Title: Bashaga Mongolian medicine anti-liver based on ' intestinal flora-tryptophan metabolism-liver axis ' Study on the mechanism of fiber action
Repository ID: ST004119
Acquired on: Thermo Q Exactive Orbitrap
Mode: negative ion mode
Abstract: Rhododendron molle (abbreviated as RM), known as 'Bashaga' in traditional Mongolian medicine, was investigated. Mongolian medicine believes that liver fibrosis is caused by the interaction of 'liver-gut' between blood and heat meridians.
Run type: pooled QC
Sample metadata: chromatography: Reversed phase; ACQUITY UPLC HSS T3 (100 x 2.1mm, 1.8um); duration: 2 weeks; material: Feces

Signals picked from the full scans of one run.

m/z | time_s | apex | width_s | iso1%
209.9485 | 57 | 9.2e6 | 8 | 11
275.9060 | 57 | 1.2e6 | 10 | -
134.8935 | 57 | 9.0e5 | 8 | -
192.9581 | 59 | 2.8e6 | 10 | -
272.9590 | 61 | 6.4e7 | 10 | 28
289.9491 | 61 | 2.8e7 | 8 | 25
386.9393 | 61 | 1.8e7 | 8 | 41
402.9167 | 61 | 9.6e6 | 8 | 25
288.9365 | 61 | 9.2e6 | 10 | 11
244.9637 | 61 | 7.7e6 | 10 | 25
500.9198 | 61 | 4.6e6 | 8 | -
516.8971 | 61 | 4.3e6 | 8 | 39
472.9246 | 61 | 4.1e6 | 8 | -
261.9541 | 61 | 3.4e6 | 10 | 26
175.9678 | 61 | 3.4e6 | 13 | 11
174.9552 | 61 | 3.1e6 | 17 | 3
502.9177 | 61 | 2.8e6 | 8 | -
501.9210 | 61 | 2.7e6 | 8 | -
130.9825 | 61 | 2.5e6 | 15 | 18
159.9783 | 61 | 2.4e6 | 15 | 11
473.9258 | 61 | 2.3e6 | 8 | -
474.9222 | 61 | 2.3e6 | 8 | -
403.9295 | 61 | 2.0e6 | 8 | 41
262.9301 | 61 | 1.9e6 | 8 | 26
426.9190 | 61 | 1.7e6 | 8 | -
358.9444 | 61 | 1.6e6 | 8 | -
305.9266 | 61 | 1.5e6 | 13 | 10
114.9875 | 61 | 1.3e6 | 12 | 14
276.9538 | 61 | 1.2e6 | 10 | -
428.9165 | 61 | 1.2e6 | 8 | 31
488.9023 | 61 | 1.1e6 | 8 | -
427.9199 | 61 | 1.1e6 | 8 | -
390.9332 | 61 | 1.0e6 | 8 | -
419.9074 | 61 | 8.8e5 | 8 | -
359.9454 | 61 | 7.4e5 | 8 | -
360.9414 | 61 | 6.6e5 | 8 | -
158.9776 | 63 | 1.6e7 | 15 | 2
146.9601 | 63 | 6.4e5 | 12 | -
115.9195 | 65 | 3.9e6 | 8 | -
340.9463 | 65 | 9.7e5 | 6 | -
132.9223 | 65 | 7.9e5 | 10 | -
259.0786 | 65 | 6.4e5 | 8 | -
226.9656 | 68 | 7.0e6 | 8 | -
242.9395 | 68 | 4.6e6 | 6 | -
394.8887 | 68 | 4.4e6 | 6 | -
310.9275 | 68 | 4.1e6 | 6 | -
326.9014 | 68 | 3.8e6 | 6 | -
280.9084 | 68 | 2.1e6 | 6 | -
412.8611 | 68 | 1.1e6 | 8 | -
508.8694 | 68 | 8.1e5 | 8 | -
592.8310 | 68 | 7.6e5 | 13 | -
235.9258 | 68 | 6.4e5 | 11 | -
112.9844 | 70 | 4.1e6 | 8 | -
128.9585 | 70 | 3.4e6 | 8 | -
264.9345 | 70 | 1.4e6 | 8 | -
129.9747 | 70 | 1.1e6 | 8 | -
118.0498 | 74 | 2.0e6 | 6 | -
145.0608 | 74 | 7.6e5 | 10 | -
215.0323 | 78 | 4.6e7 | 8 | 6
197.8073 | 78 | 3.6e7 | 10 | 2
195.8103 | 78 | 2.9e7 | 10 | 2
146.0448 | 78 | 1.3e7 | 10 | 5
160.8410 | 78 | 6.2e6 | 6 | -
162.8381 | 78 | 5.8e6 | 10 | -
134.8935 | 78 | 4.3e6 | 6 | -
226.0387 | 78 | 4.1e6 | 8 | -
201.8014 | 78 | 3.4e6 | 8 | -
278.9813 | 78 | 3.3e6 | 8 | -
303.9210 | 78 | 3.2e6 | 12 | 9
424.0316 | 78 | 3.1e6 | 8 | 24
193.8149 | 78 | 1.7e6 | 8 | -
128.0341 | 78 | 1.7e6 | 10 | -
164.8352 | 78 | 1.6e6 | 10 | -
214.0481 | 78 | 1.4e6 | 10 | -
136.8905 | 78 | 1.3e6 | 12 | -
273.0382 | 78 | 1.0e6 | 8 | -
367.1049 | 78 | 9.4e5 | 8 | -
241.0116 | 78 | 9.2e5 | 10 | -
207.8361 | 78 | 8.7e5 | 8 | -
275.0540 | 78 | 7.9e5 | 8 | -
205.8390 | 78 | 7.5e5 | 8 | -
260.0347 | 78 | 7.3e5 | 10 | -
235.9416 | 78 | 7.0e5 | 10 | -
193.0347 | 80 | 9.3e6 | 8 | 7
131.0814 | 80 | 5.9e6 | 8 | -
174.0875 | 80 | 5.7e6 | 8 | 8
245.0431 | 80 | 5.0e6 | 8 | -
195.0503 | 80 | 3.4e6 | 8 | -
324.0936 | 80 | 1.9e6 | 10 | -
113.0232 | 80 | 1.7e6 | 16 | 6
213.0069 | 80 | 1.7e6 | 10 | -
243.0178 | 80 | 1.7e6 | 10 | -
155.0009 | 80 | 1.6e6 | 8 | -
225.0070 | 80 | 1.6e6 | 16 | -
182.9960 | 80 | 1.4e6 | 10 | -
247.0403 | 80 | 1.2e6 | 8 | -
259.0128 | 80 | 1.1e6 | 8 | -
225.0611 | 80 | 9.9e5 | 12 | 8
211.0007 | 80 | 9.8e5 | 10 | -
241.0021 | 80 | 7.9e5 | 19 | -
209.0661 | 80 | 7.6e5 | 8 | -
394.0207 | 80 | 6.5e5 | 8 | -
438.0107 | 80 | 6.4e5 | 8 | -
256.0593 | 82 | 1.3e7 | 8 | 9
347.0750 | 82 | 5.7e6 | 8 | 12
175.0239 | 82 | 3.8e6 | 16 | 6
317.0643 | 82 | 2.0e6 | 6 | -
341.8946 | 82 | 1.5e6 | 12 | -
170.9960 | 82 | 1.3e6 | 10 | -
339.8976 | 82 | 1.3e6 | 10 | -
267.9443 | 82 | 8.3e5 | 12 | -
377.0856 | 84 | 4.8e7 | 8 | 13
116.9274 | 84 | 8.1e6 | 122 | -
179.0553 | 84 | 6.8e6 | 16 | 6
197.0118 | 84 | 3.9e6 | 10 | 6
273.9105 | 84 | 3.6e6 | 8 | -
227.0227 | 84 | 3.2e6 | 12 | 5
516.2047 | 84 | 2.2e6 | 6 | -
437.0970 | 84 | 2.2e6 | 6 | -
275.9073 | 84 | 2.1e6 | 8 | -
488.1622 | 84 | 1.6e6 | 8 | -
149.0445 | 84 | 1.3e6 | 12 | -
209.0120 | 84 | 1.2e6 | 10 | -
131.0338 | 84 | 1.1e6 | 19 | -
179.0011 | 84 | 9.5e5 | 8 | -
465.9737 | 84 | 9.5e5 | 8 | -
498.1149 | 84 | 9.1e5 | 6 | -
309.8871 | 84 | 8.9e5 | 6 | -
117.9275 | 84 | 8.4e5 | 122 | -
311.8841 | 84 | 7.8e5 | 8 | -
237.9334 | 84 | 7.2e5 | 12 | -
404.1046 | 86 | 1.5e7 | 15 | 14
341.1089 | 86 | 1.4e7 | 13 | 13
387.1146 | 86 | 1.1e7 | 13 | 15
161.0446 | 86 | 1.1e7 | 13 | 7
308.0988 | 86 | 8.4e6 | 8 | 12
221.0663 | 86 | 4.4e6 | 13 | 7
683.2246 | 86 | 3.0e6 | 6 | 29
185.0213 | 86 | 2.4e6 | 12 | 4
736.1365 | 86 | 2.2e6 | 6 | 26
459.0449 | 86 | 2.1e6 | 8 | 20
527.1383 | 86 | 2.0e6 | 6 | 13
484.0158 | 86 | 2.0e6 | 10 | -
101.0231 | 86 | 1.9e6 | 17 | -
139.0059 | 86 | 1.9e6 | 8 | -
119.0338 | 86 | 1.8e6 | 19 | -
431.1041 | 86 | 1.4e6 | 8 | 20
281.0879 | 86 | 1.4e6 | 13 | 12
300.0395 | 86 | 1.4e6 | 8 | -
143.0339 | 86 | 1.3e6 | 16 | -
439.0747 | 86 | 1.2e6 | 8 | -
441.0340 | 86 | 1.1e6 | 13 | -
263.0773 | 86 | 1.1e6 | 10 | 15
517.1411 | 86 | 9.4e5 | 8 | -
535.1515 | 86 | 8.8e5 | 8 | -
266.0882 | 88 | 9.8e5 | 13 | 10
220.0822 | 88 | 9.2e5 | 13 | -
417.1252 | 88 | 6.5e5 | 10 | -
549.1675 | 90 | 5.4e6 | 11 | 22
503.1621 | 90 | 3.6e6 | 11 | 20
283.0784 | 90 | 2.7e6 | 13 | 9
357.1041 | 90 | 1.6e6 | 13 | 16
311.0985 | 90 | 1.3e6 | 13 | 12
519.1570 | 90 | 1.1e6 | 13 | 19
539.1387 | 90 | 1.1e6 | 13 | 21
235.0457 | 90 | 1.1e6 | 11 | -
665.2147 | 90 | 9.6e5 | 11 | 31
621.0976 | 90 | 7.8e5 | 11 | 32
459.1359 | 90 | 7.4e5 | 9 | 15
194.9963 | 90 | 7.4e5 | 11 | -
579.1780 | 90 | 7.1e5 | 8 | -
217.0825 | 90 | 6.4e5 | 13 | -
566.1574 | 92 | 2.8e6 | 13 | 21
374.0941 | 92 | 1.5e6 | 13 | 12
177.0396 | 92 | 1.1e6 | 13 | 6
445.1315 | 92 | 8.2e5 | 13 | 17
245.8947 | 101 | 9.9e5 | 28 | 4
243.8992 | 103 | 2.5e6 | 28 | -
222.8296 | 112 | 8.0e5 | 30 | -
224.8266 | 118 | 7.7e5 | 30 | -
134.0461 | 127 | 3.7e6 | 9 | 6
145.0132 | 127 | 1.4e6 | 11 | 5
399.1145 | 127 | 1.1e6 | 11 | 15
299.9580 | 127 | 1.0e6 | 9 | -
206.9964 | 127 | 6.7e5 | 9 | -
243.9679 | 129 | 2.9e6 | 6 | 9
111.0188 | 129 | 2.5e6 | 11 | 4
243.0622 | 129 | 2.2e6 | 9 | 8
122.0236 | 135 | 1.0e6 | 11 | 5
243.8992 | 139 | 2.3e6 | 12 | -
245.8947 | 139 | 8.8e5 | 10 | -
222.8296 | 139 | 6.7e5 | 12 | -
135.0302 | 145 | 1.0e7 | 8 | 6
167.0202 | 145 | 3.0e6 | 8 | -
115.9195 | 145 | 1.6e6 | 23 | -
290.0884 | 147 | 3.4e6 | 10 | 12
158.0450 | 147 | 3.0e6 | 8 | 6
191.0013 | 147 | 2.2e6 | 8 | -
250.9514 | 147 | 2.1e6 | 6 | -
457.1203 | 147 | 1.6e6 | 10 | 18
128.0342 | 147 | 1.4e6 | 10 | -
133.0496 | 147 | 1.1e6 | 10 | -
200.0559 | 147 | 6.7e5 | 10 | -
151.0252 | 149 | 2.9e7 | 8 | 6
188.0558 | 149 | 4.1e6 | 10 | 8
495.1840 | 149 | 1.8e6 | 10 | 20
392.0294 | 149 | 1.8e6 | 10 | 16
264.0185 | 149 | 1.6e6 | 10 | -
198.0402 | 149 | 1.3e6 | 8 | -
245.1142 | 149 | 1.3e6 | 12 | 11
619.1727 | 149 | 8.9e5 | 10 | 26
202.0716 | 149 | 8.8e5 | 21 | 10
186.0401 | 149 | 7.1e5 | 8 | -
172.0607 | 149 | 7.0e5 | 10 | -
206.9964 | 151 | 7.3e6 | 10 | 6
275.0234 | 151 | 6.9e6 | 8 | -
251.0785 | 151 | 4.5e6 | 10 | 10
292.1040 | 151 | 4.0e6 | 10 | 12
227.0671 | 151 | 1.3e6 | 8 | -
142.0500 | 151 | 1.3e6 | 8 | -
259.1301 | 151 | 1.1e6 | 12 | 10
266.0896 | 151 | 8.6e5 | 8 | -
379.1071 | 151 | 8.0e5 | 12 | -
585.2152 | 151 | 6.8e5 | 8 | -
182.0452 | 153 | 1.4e7 | 8 | 9
138.0550 | 153 | 4.3e6 | 10 | 7
267.0737 | 153 | 1.5e6 | 10 | -
117.0182 | 153 | 1.4e6 | 8 | -
305.0338 | 156 | 1.1e6 | 8 | -
226.0355 | 156 | 1.0e6 | 17 | -
241.0829 | 158 | 1.8e6 | 11 | 11
377.0915 | 160 | 8.8e5 | 13 | -
131.0340 | 162 | 3.3e6 | 8 | 5
147.0654 | 162 | 1.4e6 | 11 | -
307.0860 | 162 | 1.3e6 | 10 | 14
274.0936 | 162 | 1.2e6 | 8 | 11
218.1031 | 164 | 7.1e6 | 11 | 9
222.0405 | 164 | 3.3e6 | 8 | -
318.0289 | 164 | 8.0e5 | 10 | -
232.0284 | 164 | 7.2e5 | 8 | -
183.0293 | 164 | 7.0e5 | 8 | -
198.0403 | 168 | 1.7e6 | 11 | -
204.0298 | 168 | 8.8e5 | 8 | -
206.0455 | 170 | 6.8e6 | 8 | -
160.0396 | 170 | 2.5e6 | 11 | -
162.0553 | 170 | 9.2e5 | 8 | -
184.0609 | 172 | 2.3e6 | 9 | 8
115.0390 | 175 | 1.7e6 | 9 | -
278.0672 | 177 | 1.2e6 | 11 | 15
181.0500 | 181 | 1.3e6 | 11 | -
289.1659 | 181 | 9.6e5 | 17 | 14
161.0811 | 181 | 9.4e5 | 11 | -
469.0812 | 181 | 8.0e5 | 11 | 19
303.1451 | 181 | 7.7e5 | 15 | 12
245.1394 | 181 | 6.4e5 | 21 | 15
162.0551 | 183 | 4.1e7 | 11 | 10
160.0395 | 183 | 1.2e7 | 6 | 9
305.9712 | 183 | 9.0e6 | 8 | 12
144.0445 | 183 | 5.8e6 | 8 | 8
188.0346 | 183 | 4.7e6 | 8 | 12
134.8936 | 183 | 2.5e6 | 21 | -
359.0808 | 183 | 2.2e6 | 8 | 12
303.0909 | 183 | 2.1e6 | 8 | 16
435.0810 | 183 | 2.0e6 | 6 | -
291.1274 | 183 | 1.9e6 | 11 | 14
361.0957 | 183 | 1.9e6 | 8 | 10
307.0859 | 183 | 1.7e6 | 11 | 14
319.0857 | 183 | 1.7e6 | 8 | 16
271.1189 | 183 | 1.2e6 | 8 | -
305.1066 | 183 | 1.1e6 | 11 | 12
413.0993 | 183 | 1.0e6 | 6 | -
345.1000 | 183 | 9.9e5 | 34 | 14
321.1014 | 183 | 8.7e5 | 15 | 17
287.9608 | 183 | 7.4e5 | 8 | -
333.1015 | 183 | 7.3e5 | 11 | -
263.0596 | 183 | 7.0e5 | 8 | -
287.0961 | 183 | 7.0e5 | 8 | -
366.8874 | 183 | 7.0e5 | 13 | -
136.8906 | 183 | 6.7e5 | 23 | -
289.1116 | 183 | 6.5e5 | 8 | -
206.0454 | 185 | 1.4e8 | 8 | 11
117.0545 | 185 | 4.7e6 | 8 | -
269.0416 | 185 | 2.4e6 | 8 | -
397.1869 | 185 | 1.5e6 | 15 | 22
309.1016 | 185 | 7.7e5 | 17 | -
259.1551 | 187 | 3.5e6 | 9 | 12
286.1743 | 189 | 1.5e6 | 15 | 10
159.0654 | 189 | 1.1e6 | 8 | -
331.1189 | 192 | 2.8e6 | 11 | 23
259.1188 | 192 | 1.0e6 | 19 | 10
514.3250 | 192 | 9.6e5 | 8 | 31
197.8073 | 192 | 8.4e5 | 8 | -
220.0611 | 192 | 6.9e5 | 15 | -
243.1237 | 194 | 2.5e7 | 10 | 13
229.1443 | 194 | 1.4e7 | 8 | 13
287.1865 | 194 | 1.0e7 | 8 | 17
165.0185 | 194 | 5.4e6 | 8 | 8
195.0657 | 194 | 2.7e6 | 8 | -
121.0283 | 194 | 1.4e6 | 13 | 9
635.2724 | 194 | 1.4e6 | 8 | 34
177.0549 | 194 | 9.8e5 | 8 | -
185.0270 | 196 | 7.4e6 | 8 | 7
361.2234 | 196 | 3.6e6 | 10 | 20
487.2375 | 196 | 1.3e6 | 10 | -
201.1126 | 196 | 1.2e6 | 10 | -
217.1077 | 196 | 1.1e6 | 17 | 8
375.1089 | 196 | 8.4e5 | 10 | -
144.0445 | 198 | 6.8e6 | 8 | 10
466.2924 | 198 | 6.7e5 | 10 | 26
307.1223 | 198 | 6.4e5 | 10 | -
241.1080 | 200 | 2.1e7 | 6 | 12
190.0502 | 200 | 1.0e7 | 8 | 13
227.1286 | 200 | 6.0e6 | 8 | 12
146.0601 | 200 | 5.5e6 | 8 | 8
209.0450 | 200 | 5.1e6 | 8 | 9
836.5864 | 200 | 4.1e6 | 8 | -
853.5764 | 200 | 2.7e6 | 6 | 52
949.6702 | 200 | 2.1e6 | 6 | 60
243.1600 | 200 | 2.0e6 | 13 | -
257.1394 | 200 | 1.8e6 | 17 | 16
137.0233 | 200 | 1.4e6 | 6 | -
307.0859 | 200 | 1.3e6 | 8 | -
363.2391 | 200 | 1.1e6 | 8 | 21
966.6607 | 200 | 1.0e6 | 6 | 63
361.1299 | 200 | 9.0e5 | 10 | -
341.0335 | 200 | 8.0e5 | 6 | -
173.0811 | 204 | 3.6e6 | 8 | -
159.0653 | 204 | 8.8e5 | 8 | -
381.1921 | 204 | 7.2e5 | 17 | 25
301.1657 | 206 | 1.6e7 | 10 | 16
131.0702 | 206 | 1.5e7 | 8 | -
593.3344 | 206 | 6.2e6 | 6 | 35
327.0875 | 206 | 5.9e6 | 10 | 17
387.1088 | 206 | 4.7e6 | 13 | 21
403.1035 | 206 | 3.4e6 | 10 | 22
275.1865 | 206 | 2.9e6 | 8 | -
162.0551 | 206 | 1.7e6 | 8 | -
383.1283 | 206 | 1.6e6 | 8 | -
289.1658 | 206 | 1.4e6 | 13 | 16
283.1551 | 206 | 1.4e6 | 10 | 15
299.1499 | 206 | 1.3e6 | 8 | 18
423.1696 | 206 | 8.1e5 | 25 | 16
649.2881 | 206 | 7.9e5 | 10 | 40
315.1240 | 208 | 7.4e6 | 10 | 19
385.1440 | 208 | 6.4e6 | 10 | 17
395.1712 | 208 | 1.8e6 | 8 | 23
225.1129 | 208 | 1.6e6 | 8 | 14
287.1501 | 208 | 1.0e6 | 36 | 18
153.0183 | 208 | 7.8e5 | 8 | -
305.1176 | 208 | 7.8e5 | 8 | -
363.1815 | 208 | 7.2e5 | 8 | -
165.0548 | 210 | 1.8e7 | 11 | 9
129.0546 | 210 | 1.4e7 | 15 | 7
337.0389 | 210 | 9.6e6 | 8 | 16
119.0490 | 210 | 1.7e6 | 11 | -
193.0499 | 210 | 1.5e6 | 8 | -
405.1574 | 210 | 1.5e6 | 13 | 21
251.0595 | 210 | 1.4e6 | 8 | -
359.2077 | 210 | 1.2e6 | 17 | 20
379.2128 | 210 | 8.3e5 | 38 | 22
351.1813 | 210 | 7.2e5 | 8 | -
571.2542 | 210 | 6.9e5 | 11 | -
299.0958 | 210 | 6.6e5 | 8 | -
329.1032 | 212 | 3.3e7 | 11 | 19
285.1133 | 212 | 2.4e7 | 8 | 17
343.2126 | 212 | 4.8e6 | 17 | 21
245.1392 | 212 | 3.1e6 | 11 | 18
204.0660 | 212 | 2.5e6 | 9 | -
347.2439 | 212 | 2.3e6 | 15 | 20
659.2129 | 212 | 1.9e6 | 8 | 39
195.0656 | 212 | 1.7e6 | 8 | -
171.0654 | 212 | 1.5e6 | 8 | -
392.0988 | 212 | 1.5e6 | 13 | 21
389.1640 | 212 | 1.4e6 | 26 | 22
241.1442 | 212 | 1.3e6 | 11 | 13
319.0679 | 212 | 1.2e6 | 9 | -
429.0280 | 212 | 1.1e6 | 8 | -
403.2338 | 212 | 1.0e6 | 15 | 17
351.0849 | 212 | 1.0e6 | 8 | -
619.2771 | 212 | 8.8e5 | 11 | 43
239.1286 | 212 | 7.0e5 | 13 | -
147.0441 | 212 | 6.9e5 | 9 | -
273.1708 | 215 | 3.9e6 | 13 | 17
223.0970 | 215 | 1.4e6 | 6 | -
347.1142 | 215 | 1.1e6 | 11 | 21
163.0392 | 215 | 9.4e5 | 13 | -
291.0910 | 215 | 8.5e5 | 13 | -
319.1220 | 215 | 7.7e5 | 17 | -
187.0968 | 217 | 1.8e7 | 9 | -
389.1244 | 217 | 9.5e6 | 9 | 20
345.2283 | 217 | 3.7e6 | 19 | 21
271.1916 | 217 | 1.3e6 | 9 | 20
125.0960 | 217 | 1.3e6 | 9 | -
287.1289 | 217 | 8.6e5 | 9 | -
385.0933 | 217 | 7.8e5 | 11 | -
527.3228 | 217 | 7.0e5 | 21 | 31
297.0768 | 219 | 2.2e6 | 9 | -
317.1969 | 219 | 1.7e6 | 11 | 18
195.1020 | 219 | 1.2e6 | 9 | -
439.1874 | 219 | 1.1e6 | 9 | 27
